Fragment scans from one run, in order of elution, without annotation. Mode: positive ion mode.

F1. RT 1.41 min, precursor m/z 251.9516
78.0340 15
106.0288 26
124.0392 4
233.9412 100
251.9518 52

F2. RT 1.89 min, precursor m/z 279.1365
147.0918 100
149.0234 10

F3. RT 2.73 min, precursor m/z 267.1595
81.0336 14
81.0702 14
91.0542 14
93.0700 21
95.0493 17
95.0856 14
97.0649 19
105.0699 19
107.0854 14
109.0648 23
111.0440 17
111.0804 16
113.0595 16
119.0856 14
123.0805 27
125.0596 14
135.0804 16
153.0909 16
161.0960 13
181.0861 13
191.1064 13
198.1003 17
207.0998 36
209.0788 16
209.1177 28
231.1379 28
249.1479 26
267.1573 100

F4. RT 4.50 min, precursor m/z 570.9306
88.0217 100
316.9300 86
334.9404 11
357.9558 3

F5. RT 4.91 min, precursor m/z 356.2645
81.0700 11
91.0544 9
93.0697 6
95.0857 13
97.0647 8
103.0753 11
105.0334 9
105.0697 6
107.0491 8
107.0859 9
117.0694 9
119.0855 8
121.1014 10
123.0805 9
133.1010 8
141.0717 6
175.1478 6
181.1029 8
183.1186 7
197.1356 8
259.2052 7
275.2279 13
293.1875 10
304.2629 8
311.2034 15
320.2580 7
338.2531 8
356.2613 100

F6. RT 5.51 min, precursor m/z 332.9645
165.9780 6
166.9858 100
197.9501 2
257.0202 3
332.9644 68

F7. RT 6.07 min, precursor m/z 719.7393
256.2637 38
327.0776 2
338.3420 89
382.4046 100

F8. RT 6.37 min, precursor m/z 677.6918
284.2950 48
312.3263 20
366.3734 100

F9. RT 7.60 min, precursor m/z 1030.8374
327.0774 10
368.3879 5
383.1408 28
439.2035 50
495.2659 100
551.3288 47
607.3906 57
663.4532 30

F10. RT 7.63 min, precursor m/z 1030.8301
327.0792 11
368.1761 2
368.3887 10
383.1408 27
439.2036 53
495.2660 100
551.3284 51
607.3914 55
663.4547 33

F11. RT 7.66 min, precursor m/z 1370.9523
327.0780 5
383.1409 16
439.2034 47
495.2661 100
551.3286 55
607.3911 52
663.4540 80
708.5112 8

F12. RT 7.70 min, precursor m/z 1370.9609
327.0779 4
383.1409 15
439.2036 45
495.2662 100
551.3286 51
607.3914 49
663.4540 77
708.5112 7

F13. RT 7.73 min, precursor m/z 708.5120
327.0786 9
383.1408 23
439.2036 52
495.2658 100
551.3287 60
607.3912 65
663.4539 51

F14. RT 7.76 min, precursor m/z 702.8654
90.9767 43
158.9643 47
226.9517 100
294.9386 5
362.9266 22
430.9137 6

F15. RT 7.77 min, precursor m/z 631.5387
86.1186 1
90.9763 1
100.0755 1
156.1391 1
209.1503 3
235.1668 2
275.1979 1
321.2774 1
347.2944 1
364.2828 12
390.2964 5
421.7831 1
430.3274 2
476.4065 8
502.4252 3
508.4074 1
508.4813 1
512.6183 1
519.4133 12
631.5385 100

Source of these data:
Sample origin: Marinobacter
MS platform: Q Exactive
Preparation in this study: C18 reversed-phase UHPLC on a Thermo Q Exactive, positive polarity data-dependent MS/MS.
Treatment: iron 3 mM
Dataset: Bacterial inhibitory zone exp 20190118
Tags: bacteria
MassIVE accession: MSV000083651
